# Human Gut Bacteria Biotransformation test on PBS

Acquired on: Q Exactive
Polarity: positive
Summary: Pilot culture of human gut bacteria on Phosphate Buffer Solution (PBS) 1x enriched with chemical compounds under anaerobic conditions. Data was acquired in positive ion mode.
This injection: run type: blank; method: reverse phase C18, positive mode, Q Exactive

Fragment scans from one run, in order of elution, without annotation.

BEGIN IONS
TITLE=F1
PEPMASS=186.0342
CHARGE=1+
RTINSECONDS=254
57.9497 14
72.0811 21
84.9599 31
98.0965 33
115.1231 36
115.9079 15
121.0074 107
139.0185 45
145.0077 41
145.0268 19
161.1684 17
163.0183 999
181.0288 464
186.0343 22
END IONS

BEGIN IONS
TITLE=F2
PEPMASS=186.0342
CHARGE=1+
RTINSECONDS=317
72.0811 41
97.0074 23
98.0964 49
100.1124 21
115.1231 55
121.0077 109
139.0181 62
141.1380 23
142.0289 15
145.0076 40
145.0266 29
163.0183 999
181.0289 540
186.0341 32
END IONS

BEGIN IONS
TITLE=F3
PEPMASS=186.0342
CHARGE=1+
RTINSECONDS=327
70.0913 14
72.0812 42
84.9597 13
90.9055 15
95.9855 13
98.0965 41
100.1123 30
115.1227 47
121.0077 126
139.0182 60
145.0076 29
163.0183 999
169.1704 24
181.0289 476
END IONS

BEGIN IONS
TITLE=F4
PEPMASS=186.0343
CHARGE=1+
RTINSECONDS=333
70.0655 29
72.0812 34
84.9603 21
98.0967 32
115.1229 28
121.0079 114
124.9049 18
139.0181 60
141.1390 23
145.0076 30
163.0183 999
169.1701 17
181.0290 522
186.0339 31
END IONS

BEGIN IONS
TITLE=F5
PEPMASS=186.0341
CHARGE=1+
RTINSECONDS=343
70.0654 33
72.0812 43
84.9602 20
98.0966 43
100.1119 21
115.1232 45
121.0078 106
139.0182 72
141.1386 32
145.0078 27
163.0183 999
169.1696 24
181.0289 539
186.0341 30
END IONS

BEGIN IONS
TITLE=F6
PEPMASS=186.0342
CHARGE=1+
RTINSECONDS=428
70.0656 34
72.0813 47
84.9602 16
98.0965 46
100.1121 25
115.1231 51
121.0078 126
139.0184 50
145.0078 22
145.0265 16
163.0183 999
169.0609 15
181.0289 543
186.0342 37
END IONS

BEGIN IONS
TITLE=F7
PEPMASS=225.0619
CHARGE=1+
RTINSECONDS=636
65.0745 257
73.0421 251
95.0863 309
119.0190 428
142.0354 766
156.9755 772
158.1050 266
161.0409 390
179.1076 408
191.0273 349
201.9729 578
225.0624 999
END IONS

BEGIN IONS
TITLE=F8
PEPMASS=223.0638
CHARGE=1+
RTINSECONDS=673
82.0740 124
98.9754 167
140.9622 248
158.9730 231
171.9216 150
201.8526 146
208.8509 144
209.0114 254
223.0643 999
END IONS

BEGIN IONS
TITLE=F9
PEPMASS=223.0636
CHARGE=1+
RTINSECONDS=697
71.0630 176
91.8875 328
123.1173 207
141.9965 271
193.8996 293
223.0643 999
END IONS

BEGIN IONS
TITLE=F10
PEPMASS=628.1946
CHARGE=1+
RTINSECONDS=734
73.0472 460
91.0575 584
114.0737 70
149.0450 123
167.0554 136
223.0637 512
225.0435 288
268.9799 72
281.0517 135
285.0099 548
299.0620 442
355.0699 999
359.0292 133
371.1024 301
END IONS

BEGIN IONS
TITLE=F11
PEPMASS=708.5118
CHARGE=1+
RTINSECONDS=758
57.0704 207
156.1106 28
249.7177 27
262.8333 31
327.0804 153
383.1417 345
439.2032 660
495.2663 999
551.3282 353
607.3943 244
645.8256 32
663.4512 97
END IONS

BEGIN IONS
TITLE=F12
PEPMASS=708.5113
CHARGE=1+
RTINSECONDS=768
57.0704 230
126.0990 25
147.1163 25
286.2514 27
327.0774 163
383.1415 463
439.2037 771
440.8066 26
495.2663 999
551.3278 337
607.3916 287
627.0974 35
663.4487 169
END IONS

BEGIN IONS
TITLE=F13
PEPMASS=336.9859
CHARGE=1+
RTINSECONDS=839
90.9768 112
104.9924 999
172.9799 153
186.9955 533
254.9832 96
268.9995 50
END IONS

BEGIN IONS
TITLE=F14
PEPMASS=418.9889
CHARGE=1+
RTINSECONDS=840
90.9768 84
104.9924 999
172.9799 128
186.9955 617
254.9832 106
268.9988 125
END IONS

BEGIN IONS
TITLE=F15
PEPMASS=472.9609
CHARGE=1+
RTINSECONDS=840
90.9768 314
91.8863 22
104.9924 999
158.9647 47
172.9799 519
186.9955 555
195.8561 26
230.8462 22
240.9673 286
254.9829 596
268.9989 120
271.7387 22
364.9228 28
391.3302 27
END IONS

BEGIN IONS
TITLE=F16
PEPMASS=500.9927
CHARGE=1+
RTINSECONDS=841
94.1292 62
104.9923 999
172.9801 166
186.9955 834
254.9831 206
268.9990 361
282.9513 113
376.3842 61
END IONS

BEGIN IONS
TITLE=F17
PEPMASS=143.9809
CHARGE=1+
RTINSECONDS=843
56.9655 24
60.0450 22
61.9283 165
70.0133 29
72.0813 15
79.0181 141
80.0164 11
88.0235 35
91.0276 17
102.9544 182
119.9705 11
120.9650 999
130.9608 23
143.9811 102
END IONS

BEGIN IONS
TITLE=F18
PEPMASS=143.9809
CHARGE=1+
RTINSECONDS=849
56.9653 154
61.0078 42
70.0130 470
71.0109 40
79.0182 999
80.0161 87
82.0227 41
88.0233 268
89.0213 23
91.0279 125
100.0331 33
102.0339 17
102.9544 18
120.9650 89
END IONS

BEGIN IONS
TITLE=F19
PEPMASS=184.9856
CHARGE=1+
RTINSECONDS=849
61.9283 59
84.9598 47
102.9544 199
102.9683 140
114.9564 149
115.9641 95
116.9720 116
117.9798 171
120.9650 999
121.0078 57
138.9893 56
143.9810 507
144.0235 76
161.9697 50
END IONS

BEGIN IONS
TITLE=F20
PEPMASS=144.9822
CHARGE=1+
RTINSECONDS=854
60.9582 39
62.9295 164
63.0042 15
72.0094 141
81.0145 389
85.9457 14
90.0197 143
100.1121 109
103.9557 258
121.9662 999
122.0193 54
126.9721 22
131.9615 21
144.9822 92
END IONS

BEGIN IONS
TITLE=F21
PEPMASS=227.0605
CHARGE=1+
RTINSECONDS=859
121.0077 34
139.0183 20
145.0075 36
163.0183 999
181.0289 403
186.0343 287
204.0453 19
END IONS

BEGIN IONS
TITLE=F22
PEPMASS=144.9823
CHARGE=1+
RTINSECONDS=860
60.9581 26
62.9295 164
72.0094 127
81.0146 340
85.9457 18
90.0197 121
100.1122 93
103.9557 251
121.9663 999
122.0192 64
126.9724 22
131.9619 18
140.9512 19
144.9823 90
END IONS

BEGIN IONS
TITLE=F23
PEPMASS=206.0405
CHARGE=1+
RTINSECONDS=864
101.0085 73
113.9638 121
114.9668 46
119.0189 146
123.9644 122
124.0245 160
142.0350 999
146.0193 54
160.0457 83
163.0182 90
164.0298 61
165.0133 49
181.0286 47
183.0241 161
END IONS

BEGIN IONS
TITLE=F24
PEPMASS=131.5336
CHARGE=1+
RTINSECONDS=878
72.9375 28
77.9991 29
78.9991 56
79.0181 17
87.0042 150
88.0044 999
90.9477 13
97.0097 344
99.0137 41
111.0203 29
113.9638 117
114.9662 31
115.9642 247
116.9720 37
END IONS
